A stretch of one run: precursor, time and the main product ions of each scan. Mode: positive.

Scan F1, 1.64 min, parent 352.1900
    334.1842 -> 60
    316.1767 -> 66
    230.1397 -> 126
    212.1251 -> 48
    210.1128 -> 48
    207.1135 -> 127
    137.0775 -> 82
    136.0737 -> 999
    120.0784 -> 136
    110.0696 -> 45

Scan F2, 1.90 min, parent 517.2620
    517.2686 -> 61
    327.2011 -> 82
    300.1196 -> 54
    294.1802 -> 81
    291.1386 -> 45
    290.1329 -> 196
    283.1891 -> 64
    282.1775 -> 101
    229.1382 -> 124
    228.1337 -> 999
    214.1157 -> 171
    211.1058 -> 240
    200.1408 -> 315
    197.0963 -> 43
    191.0655 -> 153
    187.1277 -> 42
    186.1239 -> 245
    183.1121 -> 308
    169.0962 -> 83
    157.0972 -> 119
    141.0996 -> 51
    134.0449 -> 122
    129.1001 -> 73
    86.0964 -> 132

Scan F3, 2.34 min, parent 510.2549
    329.1797 -> 52
    325.2110 -> 45
    293.1258 -> 69
    292.1283 -> 450
    285.1223 -> 45
    279.1318 -> 45
    275.0999 -> 111
    264.1333 -> 62
    258.0750 -> 64
    212.1264 -> 44
    202.0829 -> 62
    197.1287 -> 63
    182.1017 -> 56
    181.0975 -> 442
    137.0766 -> 88
    136.0759 -> 999
    119.0478 -> 51

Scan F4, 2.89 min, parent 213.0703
    186.0727 -> 77
    185.0701 -> 999
    167.0592 -> 267
    140.0479 -> 177

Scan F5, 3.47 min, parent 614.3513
    614.3500 -> 174
    498.2925 -> 59
    483.2646 -> 54
    386.2050 -> 266
    373.2077 -> 58
    368.1976 -> 74
    358.1971 -> 54
    355.1986 -> 58
    351.1698 -> 55
    341.1821 -> 104
    316.1870 -> 120
    299.1718 -> 290
    279.1694 -> 78
    279.1376 -> 53
    273.1172 -> 103
    255.1066 -> 62
    245.1260 -> 53
    242.1488 -> 356
    230.1565 -> 168
    229.1541 -> 999
    225.1224 -> 87
    215.1414 -> 51
    214.1566 -> 66
    213.1246 -> 53
    185.0928 -> 57
    183.1480 -> 66
    131.1169 -> 247
    86.0955 -> 141

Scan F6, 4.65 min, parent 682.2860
    682.2856 -> 359
    624.2178 -> 53
    623.2136 -> 103
    222.0838 -> 155
    221.0804 -> 999
    207.0647 -> 173
    179.0687 -> 89
    177.0550 -> 75
    147.0448 -> 65
    137.0593 -> 43

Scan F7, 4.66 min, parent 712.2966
    712.2942 -> 108
    653.2225 -> 42
    252.0947 -> 135
    251.0910 -> 999
    207.0644 -> 165
    179.0711 -> 58
    147.0425 -> 56

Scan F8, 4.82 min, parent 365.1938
    365.1944 -> 999
    363.2160 -> 52
    309.0895 -> 99
    281.0918 -> 120
    264.0832 -> 62
    263.0800 -> 689
    235.0834 -> 45
    137.0591 -> 139

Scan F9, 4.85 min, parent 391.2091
    391.2103 -> 999
    277.1707 -> 58
    137.0591 -> 71

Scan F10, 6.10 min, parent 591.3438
    287.1470 -> 196
    286.1436 -> 999
    201.0540 -> 188

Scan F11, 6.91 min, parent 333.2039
    333.1992 -> 133
    331.2104 -> 182
    330.2059 -> 54
    208.1720 -> 44
    149.0636 -> 57
    137.0538 -> 61
    136.0460 -> 402
    135.0435 -> 999
    98.0616 -> 70

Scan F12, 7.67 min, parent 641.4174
    641.4138 -> 246
    607.4429 -> 80
    606.4430 -> 401
    605.4404 -> 999
    346.2716 -> 41
    277.2156 -> 40

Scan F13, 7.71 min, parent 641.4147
    641.4159 -> 268
    607.4496 -> 101
    606.4428 -> 403
    605.4385 -> 999
    605.3613 -> 44
    273.1111 -> 97

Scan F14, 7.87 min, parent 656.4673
    443.2574 -> 130
    442.2585 -> 291
    440.2414 -> 108
    274.1130 -> 100
    273.1115 -> 999
    272.1000 -> 123
    271.0959 -> 709
    260.1028 -> 46
    259.0959 -> 336
    241.0871 -> 43

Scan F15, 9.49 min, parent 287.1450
    202.0613 -> 45
    201.0545 -> 999
    173.0617 -> 53
    171.0424 -> 203
    159.0439 -> 72
    144.0500 -> 61
    143.0493 -> 106
    138.0865 -> 50
    135.0432 -> 191
    115.0533 -> 251

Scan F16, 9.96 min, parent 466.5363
    466.5346 -> 999
    242.2829 -> 49

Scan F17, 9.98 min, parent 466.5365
    466.5354 -> 999
    137.0594 -> 46

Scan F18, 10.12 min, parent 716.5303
    621.4838 -> 158
    601.5138 -> 54
    600.5084 -> 86
    599.5038 -> 214
    578.5229 -> 70
    577.5175 -> 235
    576.5074 -> 435
    575.5026 -> 999
    554.5160 -> 42
    537.5058 -> 56
    536.5037 -> 127
    338.2759 -> 44
    337.2743 -> 46
    313.2733 -> 57
    306.2798 -> 59
    263.2374 -> 67
    239.2378 -> 57
    184.0734 -> 559
    123.1158 -> 41
    120.9655 -> 41

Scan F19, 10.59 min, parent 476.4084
    433.3686 -> 70
    432.3562 -> 331
    431.3524 -> 805
    414.3442 -> 49
    413.3399 -> 49
    403.3559 -> 57
    277.1761 -> 58
    235.1316 -> 55
    221.1171 -> 154
    217.1217 -> 76
    207.1015 -> 190
    203.1049 -> 59
    193.0887 -> 119
    189.1341 -> 46
    189.0910 -> 131
    181.0857 -> 60
    179.0700 -> 74
    168.0731 -> 102
    167.0690 -> 999
    165.0886 -> 104
    165.0549 -> 195
    165.0270 -> 41
    159.0780 -> 41
    152.0734 -> 43
    151.0746 -> 268

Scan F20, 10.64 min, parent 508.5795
    508.5797 -> 999
    506.5277 -> 199

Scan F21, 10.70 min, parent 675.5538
    675.5546 -> 999
    578.5225 -> 129
    577.5226 -> 201
    576.5099 -> 139
    575.5007 -> 437
    566.5195 -> 52
    565.5131 -> 100
    411.3398 -> 44
    405.3012 -> 43
    397.3268 -> 64
    383.3173 -> 43
    369.2915 -> 41
    313.2768 -> 57
    263.2399 -> 53
    239.2350 -> 48
    155.0076 -> 55

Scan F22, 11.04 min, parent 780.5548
    780.5533 -> 748
    723.4822 -> 80
    722.4826 -> 218
    721.4769 -> 400
    599.4899 -> 81
    598.4903 -> 165
    597.4852 -> 510
    576.5082 -> 107
    575.5026 -> 266
    465.2400 -> 62
    184.0723 -> 999
    146.9806 -> 740
    86.0971 -> 60

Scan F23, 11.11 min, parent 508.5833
    508.5843 -> 999
    506.5337 -> 100
    464.5155 -> 37
    282.2793 -> 149
    271.2741 -> 39
    254.2533 -> 94

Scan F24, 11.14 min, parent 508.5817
    508.5840 -> 999
    506.5287 -> 68
    505.3366 -> 36
    310.3135 -> 49
    299.3073 -> 56
    283.2711 -> 62
    282.2792 -> 351
    281.2949 -> 45
    271.2744 -> 60
    256.2679 -> 40
    255.2490 -> 55
    254.2486 -> 473
    253.2643 -> 75
    226.2184 -> 39

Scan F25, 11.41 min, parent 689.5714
    689.5685 -> 999
    576.5011 -> 30
    575.4976 -> 38
    490.3899 -> 41
    489.3921 -> 142
    469.4133 -> 28
    468.4164 -> 120
    467.4117 -> 169
    462.3667 -> 41
    461.3591 -> 69
    439.3782 -> 98
    183.1744 -> 40

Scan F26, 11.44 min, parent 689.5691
    689.5715 -> 999
    575.5021 -> 40
    490.3977 -> 47
    489.3882 -> 135
    469.4108 -> 27
    468.4140 -> 81
    467.4077 -> 120
    462.3627 -> 21
    461.3579 -> 72
    441.3905 -> 29
    440.3834 -> 75
    439.3793 -> 121
    211.2065 -> 23
    183.1749 -> 68
    95.0866 -> 33

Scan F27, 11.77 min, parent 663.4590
    663.4566 -> 126
    608.3966 -> 150
    607.3871 -> 380
    553.3287 -> 55
    552.3305 -> 276
    551.3299 -> 487
    497.2735 -> 87
    496.2706 -> 233
    495.2668 -> 999
    440.2048 -> 89
    439.2035 -> 288
    383.1412 -> 56

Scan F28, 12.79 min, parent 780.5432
    780.5519 -> 614
    724.4957 -> 48
    723.4966 -> 132
    722.4817 -> 173
    721.4796 -> 410
    599.4932 -> 155
    598.4850 -> 158
    597.4833 -> 344
    577.5143 -> 50
    576.5049 -> 55
    575.5090 -> 185
    185.0712 -> 44
    184.0735 -> 999
    164.9915 -> 79
    146.9818 -> 544
    86.0964 -> 40

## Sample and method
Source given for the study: food metagenome
Mass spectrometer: maXis
Study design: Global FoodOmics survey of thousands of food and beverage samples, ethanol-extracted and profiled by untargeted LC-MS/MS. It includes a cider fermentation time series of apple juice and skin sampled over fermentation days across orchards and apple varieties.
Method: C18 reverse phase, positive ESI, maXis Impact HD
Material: food
Extract: ethanol-water
Dataset: GFOP - Food - Plate1-26;28
Keywords: Food, Global FoodOmics, GFOP, Beverage
